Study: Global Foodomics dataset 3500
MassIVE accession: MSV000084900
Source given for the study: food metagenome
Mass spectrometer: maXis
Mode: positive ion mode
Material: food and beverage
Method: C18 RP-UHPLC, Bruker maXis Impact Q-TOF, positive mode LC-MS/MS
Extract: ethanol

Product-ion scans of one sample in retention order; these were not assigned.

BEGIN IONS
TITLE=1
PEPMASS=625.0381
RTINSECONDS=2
622.029 100
623.032 18
540.006 11
477.989 4
558.017 3
END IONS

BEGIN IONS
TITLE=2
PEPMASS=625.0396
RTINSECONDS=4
622.029 100
623.032 18
540.006 11
477.989 4
558.016 4
END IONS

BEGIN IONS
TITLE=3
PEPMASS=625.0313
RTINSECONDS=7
622.029 100
623.032 18
540.006 12
477.989 4
558.016 4
END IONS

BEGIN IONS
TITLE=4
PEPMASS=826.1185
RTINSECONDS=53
622.029 100
188.071 26
623.030 16
205.096 12
189.073 4
END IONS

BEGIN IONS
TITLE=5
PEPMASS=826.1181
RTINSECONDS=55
622.029 100
188.070 33
623.031 17
205.098 12
189.073 5
END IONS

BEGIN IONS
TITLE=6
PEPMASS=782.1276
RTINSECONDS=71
144.080 100
622.028 21
161.107 14
145.085 14
623.034 3
END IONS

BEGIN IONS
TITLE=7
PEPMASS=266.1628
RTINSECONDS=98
123.045 100
112.112 30
222.114 22
165.054 7
124.046 7
137.058 5
END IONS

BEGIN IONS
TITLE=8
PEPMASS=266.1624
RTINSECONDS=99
123.044 100
222.113 22
112.110 11
124.047 11
84.082 8
129.136 7
165.054 7
105.034 4
END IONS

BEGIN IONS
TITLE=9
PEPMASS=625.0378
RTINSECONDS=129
622.029 100
623.032 18
540.006 12
558.016 5
477.989 5
END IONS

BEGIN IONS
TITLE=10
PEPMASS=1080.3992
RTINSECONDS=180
382.171 100
236.112 93
203.091 30
125.059 23
383.172 15
1080.401 12
237.115 11
143.067 4
205.071 4
END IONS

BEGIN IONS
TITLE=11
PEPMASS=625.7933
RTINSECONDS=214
616.788 100
617.289 71
623.032 69
535.761 46
622.030 40
592.384 36
617.791 33
536.262 29
593.390 13
536.763 12
624.034 12
145.050 11
540.007 8
127.039 6
541.009 6
618.290 6
85.029 5
163.059 4
477.987 4
133.049 4
475.993 3
97.029 3
END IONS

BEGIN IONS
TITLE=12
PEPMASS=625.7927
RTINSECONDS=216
623.032 100
622.028 56
616.789 20
617.291 15
624.033 15
535.761 14
540.005 11
541.007 8
617.790 7
536.265 7
592.383 6
477.984 5
475.992 4
393.972 4
558.014 4
559.019 3
455.985 3
END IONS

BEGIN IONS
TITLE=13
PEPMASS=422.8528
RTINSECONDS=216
116.070 100
258.170 50
240.158 43
129.099 12
117.072 11
241.164 8
125.093 7
70.066 6
120.083 6
END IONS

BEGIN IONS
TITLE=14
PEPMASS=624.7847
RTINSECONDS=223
622.029 100
623.032 16
540.006 11
477.990 4
558.016 4
END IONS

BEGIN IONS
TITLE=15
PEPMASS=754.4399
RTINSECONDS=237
754.438 100
592.384 15
593.384 5
412.316 2
136.074 1
END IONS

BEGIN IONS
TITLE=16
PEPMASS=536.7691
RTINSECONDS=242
527.763 100
528.266 71
528.767 25
414.336 20
112.076 10
415.341 7
529.270 6
145.049 6
163.059 3
END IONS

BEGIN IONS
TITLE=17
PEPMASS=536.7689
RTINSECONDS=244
527.764 100
528.266 75
414.337 23
528.766 20
526.752 9
415.339 9
145.049 6
457.205 6
112.074 5
527.255 5
529.267 4
255.209 4
127.038 3
85.028 3
END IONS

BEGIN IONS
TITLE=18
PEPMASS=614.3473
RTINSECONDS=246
593.388 100
611.401 34
594.390 25
256.215 10
436.277 9
612.403 9
255.211 9
592.384 8
273.222 4
161.131 4
595.392 4
435.276 3
546.350 3
END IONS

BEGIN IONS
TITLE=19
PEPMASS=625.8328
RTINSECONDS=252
623.031 100
622.029 63
624.034 18
540.005 13
541.010 11
477.988 6
558.015 6
475.995 4
455.988 4
393.969 4
413.976 4
415.976 3
478.988 3
331.953 3
559.019 3
END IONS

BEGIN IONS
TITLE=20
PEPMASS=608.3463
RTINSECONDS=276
608.343 100
175.119 33
225.122 24
86.098 19
237.133 12
243.134 10
120.079 8
430.737 7
322.222 6
158.092 6
350.219 6
209.136 5
255.208 5
113.068 5
494.225 5
356.222 5
END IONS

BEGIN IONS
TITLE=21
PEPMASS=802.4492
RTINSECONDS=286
802.451 100
514.370 25
515.373 10
253.164 8
289.088 6
558.268 6
652.265 6
201.125 6
613.258 6
159.088 5
END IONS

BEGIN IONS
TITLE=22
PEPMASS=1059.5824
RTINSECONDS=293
1059.583 100
704.375 3
END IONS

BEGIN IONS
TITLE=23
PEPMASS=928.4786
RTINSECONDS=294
928.478 100
243.133 10
225.122 10
86.096 6
750.370 5
750.873 3
120.082 3
741.870 3
861.953 2
774.429 2
END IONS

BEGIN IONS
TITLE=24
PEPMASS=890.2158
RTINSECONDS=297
887.534 100
888.536 57
515.300 4
532.322 3
237.135 3
END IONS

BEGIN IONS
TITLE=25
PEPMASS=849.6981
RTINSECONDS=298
136.075 100
297.109 39
368.227 26
129.102 20
339.205 18
499.271 16
297.189 13
350.217 10
628.376 8
137.080 8
346.173 8
200.141 7
573.303 7
169.099 6
298.107 6
159.089 6
502.271 6
299.172 5
119.055 5
500.264 5
END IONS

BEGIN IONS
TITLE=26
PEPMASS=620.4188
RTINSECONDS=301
540.006 100
477.991 39
558.017 34
393.971 24
475.994 21
413.978 15
455.986 15
415.972 12
541.010 11
351.959 10
331.953 9
255.209 7
395.967 7
574.377 6
457.980 6
353.957 6
478.989 5
289.942 5
274.933 4
287.947 4
435.276 4
291.938 4
END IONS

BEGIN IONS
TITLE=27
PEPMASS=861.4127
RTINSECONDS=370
861.408 100
261.220 4
699.355 4
END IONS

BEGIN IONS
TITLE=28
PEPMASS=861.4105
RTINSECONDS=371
861.409 100
END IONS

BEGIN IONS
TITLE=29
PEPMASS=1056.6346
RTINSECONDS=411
538.308 100
537.303 87
542.322 38
539.311 32
483.248 14
543.324 8
104.107 5
540.310 4
END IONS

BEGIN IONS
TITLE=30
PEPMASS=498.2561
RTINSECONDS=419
184.073 100
496.340 23
104.106 14
437.199 7
313.275 6
185.077 5
125.001 5
478.330 5
498.262 4
END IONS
